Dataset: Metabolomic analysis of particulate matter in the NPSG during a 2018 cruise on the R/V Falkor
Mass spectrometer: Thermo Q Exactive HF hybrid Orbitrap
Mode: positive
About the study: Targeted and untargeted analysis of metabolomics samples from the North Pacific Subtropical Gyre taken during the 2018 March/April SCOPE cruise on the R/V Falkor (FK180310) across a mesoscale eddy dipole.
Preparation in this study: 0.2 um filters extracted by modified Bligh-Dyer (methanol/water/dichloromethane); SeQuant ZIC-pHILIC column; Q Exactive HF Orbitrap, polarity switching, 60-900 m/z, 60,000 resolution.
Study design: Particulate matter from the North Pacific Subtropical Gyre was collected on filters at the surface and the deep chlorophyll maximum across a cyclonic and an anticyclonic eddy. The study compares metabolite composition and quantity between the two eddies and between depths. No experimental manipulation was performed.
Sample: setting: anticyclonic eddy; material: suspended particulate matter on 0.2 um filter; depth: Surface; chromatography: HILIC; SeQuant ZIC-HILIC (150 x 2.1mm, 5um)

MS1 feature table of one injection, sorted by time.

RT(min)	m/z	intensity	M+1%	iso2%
17.27	183.036	5.3e4	-	-
17.28	240.022	1.7e5	-	-
17.28	149.117	4.5e4	-	-
17.28	438.998	4.2e4	-	-
17.30	396.970	7.9e4	-	-
17.30	142.123	4.7e4	-	-
17.30	167.061	4.5e4	-	-
17.30	420.259	4.4e4	-	-
17.31	158.165	5.6e4	-	-
17.33	257.933	5.0e4	-	-
17.33	436.254	4.6e4	-	-
17.34	95.049	7.6e4	-	-
17.34	192.102	4.2e4	-	-
17.36	222.057	1.3e5	-	-
17.36	179.143	5.0e4	-	-
17.39	304.212	4.8e4	-	-
17.39	341.196	4.6e4	-	-
17.42	115.557	4.8e4	-	-
17.42	144.052	4.5e4	-	-
17.42	297.049	4.5e4	-	-
17.42	127.112	4.4e4	-	-
17.52	101.985	9.0e4	-	-
17.52	297.049	4.3e4	-	-
17.54	95.050	8.7e4	-	-
17.57	200.042	2.0e5	-	-
17.57	144.052	4.6e4	-	-
17.57	153.127	4.4e4	-	-
17.58	156.983	8.0e4	-	-
17.58	306.155	4.5e4	-	-
17.58	249.185	4.3e4	-	-
17.60	140.997	5.5e4	-	-
17.60	247.961	5.0e4	-	-
17.60	244.191	4.9e4	-	-
17.62	231.983	3.0e5	-	-
17.62	232.984	8.6e4	-	-
17.62	132.965	4.4e4	-	-
17.63	233.981	9.0e4	-	-
17.63	251.128	4.8e4	-	-
17.72	186.944	4.7e4	-	-
17.75	124.038	1.9e5	-	-
17.75	314.997	1.5e5	-	-
17.75	352.233	4.3e4	-	-
17.87	215.093	8.0e4	-	-
17.87	364.197	4.3e4	-	-
17.89	75.100	1.5e5	-	-
17.89	177.091	4.3e4	-	-
17.90	149.117	4.8e4	-	-
17.92	138.028	1.6e5	-	-
17.92	171.959	1.1e5	-	-
17.93	95.050	9.9e4	-	-
17.95	112.084	4.3e4	-	-
17.96	241.155	4.3e4	-	-
17.98	201.039	2.3e5	-	-
17.98	240.998	1.5e5	-	-
17.99	95.049	5.8e4	-	-
18.04	163.112	4.6e4	-	-
18.04	420.259	4.2e4	-	-
18.05	98.995	8.6e4	-	-
18.05	225.149	5.1e4	-	-
18.05	246.134	4.3e4	-	-
18.07	95.050	6.8e4	-	-
18.07	290.269	4.8e4	-	-
18.07	142.048	4.2e4	-	-
18.08	190.957	5.9e4	-	-
18.15	284.988	1.2e5	-	-
18.15	183.036	4.3e4	-	-
18.16	160.012	6.6e4	-	-
18.16	140.015	4.4e4	-	-
18.18	95.049	7.1e4	-	-
18.24	145.934	4.8e4	-	-
18.25	169.046	8.8e4	-	-
18.28	94.546	3.2e5	-	-
18.28	141.014	4.9e4	-	-
18.36	95.050	5.7e4	-	-
18.42	116.002	2.7e5	-	-
18.42	60.058	4.3e4	-	-
18.42	104.908	4.3e4	-	-
18.43	143.055	7.1e4	-	-
18.46	306.155	4.6e4	-	-
18.48	85.077	1.8e5	-	-
18.49	270.012	9.2e4	-	-
18.49	411.989	5.1e4	-	-
18.49	132.965	4.2e4	-	-
18.51	84.012	2.1e5	-	-
18.51	83.015	1.9e5	-	-
18.51	95.050	6.0e4	-	-
18.51	140.082	5.1e4	-	-
18.51	382.244	4.5e4	-	-
18.58	249.185	4.4e4	-	-
18.60	140.021	2.5e5	-	-
18.60	176.026	4.5e4	-	-
18.62	183.078	5.9e4	-	-
18.62	185.154	4.5e4	-	-
18.63	95.546	6.1e4	-	-
18.66	154.005	5.2e4	-	-
18.68	95.049	6.1e4	-	-
18.68	414.981	5.6e4	-	-
18.68	307.956	4.3e4	-	-
18.71	152.036	1.3e5	-	-
18.71	106.038	4.3e4	-	-
